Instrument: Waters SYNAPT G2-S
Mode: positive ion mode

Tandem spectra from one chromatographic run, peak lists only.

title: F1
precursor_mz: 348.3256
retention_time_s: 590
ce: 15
peaks:
  81.070: 17
  91.905: 21
  108.136: 17
  168.105: 20
  196.791: 23
  202.986: 16
  229.108: 14
  242.958: 14
  313.091: 15
  348.327: 100

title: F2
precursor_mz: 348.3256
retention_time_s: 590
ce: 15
peaks:
  79.055: 48
  183.112: 29
  226.926: 36
  238.253: 31
  240.267: 21
  241.267: 25
  298.181: 49
  314.089: 28
  348.321: 100
  348.327: 69

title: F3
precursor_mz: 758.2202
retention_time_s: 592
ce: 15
peaks:
  103.130: 13
  147.066: 18
  207.032: 23
  221.084: 23
  281.049: 100
  282.053: 17
  324.987: 13
  341.016: 35
  487.823: 12
  554.273: 13

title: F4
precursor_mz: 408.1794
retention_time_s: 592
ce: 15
peaks:
  95.087: 22
  135.081: 53
  174.054: 27
  180.103: 100
  208.098: 92
  225.122: 25
  235.110: 33
  236.090: 37
  253.116: 45
  402.901: 21

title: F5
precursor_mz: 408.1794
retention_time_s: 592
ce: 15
peaks:
  135.081: 67
  163.077: 36
  180.099: 63
  180.103: 61
  180.109: 23
  181.105: 81
  208.096: 100
  209.101: 20
  253.103: 24
  253.117: 60

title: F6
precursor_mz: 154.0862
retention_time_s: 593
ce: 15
peaks:
  60.981: 34
  87.086: 100
  89.981: 29
  99.111: 81
  102.125: 29
  103.995: 33
  117.119: 78
  126.054: 52
  126.900: 76
  128.967: 62

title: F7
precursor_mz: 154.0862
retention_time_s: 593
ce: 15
peaks:
  111.053: 35
  154.086: 100

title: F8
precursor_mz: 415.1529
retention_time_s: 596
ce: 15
peaks:
  106.074: 53
  122.057: 62
  186.092: 53
  204.102: 60
  232.095: 83
  232.104: 100
  270.084: 60
  278.099: 82
  310.316: 72
  405.705: 56

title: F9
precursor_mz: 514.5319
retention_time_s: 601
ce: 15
peaks:
  91.052: 12
  226.084: 9
  240.269: 21
  241.269: 9
  247.193: 12
  420.682: 18
  422.464: 12
  422.477: 20
  437.513: 16
  514.533: 100

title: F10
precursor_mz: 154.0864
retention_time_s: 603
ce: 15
peaks:
  60.886: 43
  62.073: 85
  95.997: 100
  110.057: 68
  110.071: 87
  123.942: 34
  134.096: 89
  141.948: 42
  141.974: 92
  147.902: 40

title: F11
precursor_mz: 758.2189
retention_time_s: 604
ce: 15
peaks:
  221.083: 43
  281.051: 100
  341.019: 38
  342.014: 19
  343.015: 18
  355.070: 21
  415.038: 46
  430.085: 16
  503.106: 24
  758.218: 48

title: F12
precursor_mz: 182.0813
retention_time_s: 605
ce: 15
peaks:
  83.086: 41
  106.063: 28
  106.067: 49
  133.075: 44
  140.944: 34
  143.837: 43
  150.036: 72
  154.082: 63
  154.091: 100
  157.103: 45

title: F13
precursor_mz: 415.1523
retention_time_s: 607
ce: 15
peaks:
  78.012: 56
  106.069: 88
  161.095: 100
  172.074: 52
  204.103: 73
  207.045: 68
  230.204: 57
  232.096: 97
  234.110: 66
  244.093: 52

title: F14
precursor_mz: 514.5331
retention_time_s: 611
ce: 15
peaks:
  105.073: 8
  154.123: 8
  187.145: 30
  212.072: 8
  240.263: 7
  240.271: 14
  422.467: 23
  422.475: 22
  423.473: 12
  514.533: 100

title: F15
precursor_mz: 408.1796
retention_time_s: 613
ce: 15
peaks:
  135.080: 18
  152.107: 14
  163.075: 23
  180.103: 100
  181.103: 14
  191.070: 22
  208.098: 84
  253.117: 26
  345.140: 19
  356.115: 20

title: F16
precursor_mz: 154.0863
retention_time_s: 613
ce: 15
peaks:
  60.079: 59
  64.061: 81
  82.053: 51
  85.946: 54
  87.001: 68
  111.100: 54
  126.058: 86
  131.993: 73
  141.843: 100
  154.084: 65

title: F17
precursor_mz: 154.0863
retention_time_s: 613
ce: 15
peaks:
  81.049: 29
  93.044: 49
  95.050: 21
  107.010: 100
  115.054: 27
  124.973: 18
  151.998: 15
  152.066: 73

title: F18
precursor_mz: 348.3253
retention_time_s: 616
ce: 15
peaks:
  79.053: 33
  107.052: 34
  120.940: 24
  128.063: 23
  208.045: 27
  211.108: 22
  241.814: 29
  258.108: 30
  284.940: 36
  348.324: 100

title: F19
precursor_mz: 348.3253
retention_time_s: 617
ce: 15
peaks:
  78.878: 36
  109.064: 31
  128.064: 32
  140.107: 33
  175.111: 27
  199.087: 26
  235.008: 56
  266.959: 32
  276.891: 26
  348.327: 100

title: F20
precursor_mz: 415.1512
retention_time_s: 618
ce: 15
peaks:
  91.054: 39
  122.123: 62
  132.011: 33
  166.089: 33
  189.089: 44
  204.100: 70
  226.931: 32
  232.095: 100
  250.055: 40
  251.139: 40

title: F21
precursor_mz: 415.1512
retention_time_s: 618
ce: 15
peaks:
  161.096: 25
  176.107: 26
  204.101: 36
  232.094: 100
  233.101: 29
  249.123: 27
  254.047: 27
  338.072: 34
  355.408: 23
  400.990: 24

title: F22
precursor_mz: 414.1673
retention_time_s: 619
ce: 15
peaks:
  130.063: 68
  176.105: 100
  189.091: 68
  204.099: 66
  205.106: 67
  242.933: 54
  266.133: 50
  274.802: 71
  287.823: 61
  358.025: 53

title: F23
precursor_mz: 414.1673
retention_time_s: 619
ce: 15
peaks:
  105.071: 40
  119.086: 38
  128.061: 33
  161.096: 41
  186.091: 38
  189.091: 67
  204.102: 44
  232.096: 100
  249.126: 40
  340.083: 33

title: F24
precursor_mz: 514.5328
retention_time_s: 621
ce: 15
peaks:
  138.052: 5
  173.130: 6
  198.065: 7
  240.265: 11
  378.163: 6
  422.462: 11
  422.474: 12
  423.470: 9
  423.483: 11
  514.532: 100

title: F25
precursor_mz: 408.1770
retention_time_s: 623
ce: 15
peaks:
  91.054: 16
  93.071: 18
  135.080: 32
  152.069: 17
  163.076: 16
  180.101: 100
  181.103: 14
  208.094: 61
  236.095: 18
  253.115: 55

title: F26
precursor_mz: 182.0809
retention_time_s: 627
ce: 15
peaks:
  98.063: 54
  106.036: 30
  106.961: 41
  111.063: 100
  114.980: 26
  115.056: 50
  124.073: 39
  131.974: 25
  154.082: 69
  159.997: 27

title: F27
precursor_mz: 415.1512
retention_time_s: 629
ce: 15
peaks:
  120.081: 72
  147.080: 69
  161.094: 59
  204.102: 100
  216.105: 89
  232.096: 77
  234.111: 100
  260.094: 52
  280.122: 64
  282.078: 55

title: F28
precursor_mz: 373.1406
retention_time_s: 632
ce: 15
peaks:
  69.067: 84
  93.070: 53
  180.103: 92
  192.945: 70
  216.102: 100
  222.813: 68
  226.130: 66
  289.137: 66
  311.032: 61
  368.153: 68

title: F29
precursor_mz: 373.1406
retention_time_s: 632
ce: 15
peaks:
  117.070: 100
  150.095: 80
  160.077: 67
  208.109: 74
  212.072: 83
  233.097: 98
  242.044: 94
  248.748: 72
  260.938: 72
  283.282: 70

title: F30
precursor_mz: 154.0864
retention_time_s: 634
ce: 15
peaks:
  80.976: 76
  81.026: 60
  92.932: 34
  98.013: 58
  98.072: 100
  101.895: 81
  105.050: 51
  116.048: 60
  143.073: 34
  154.089: 54
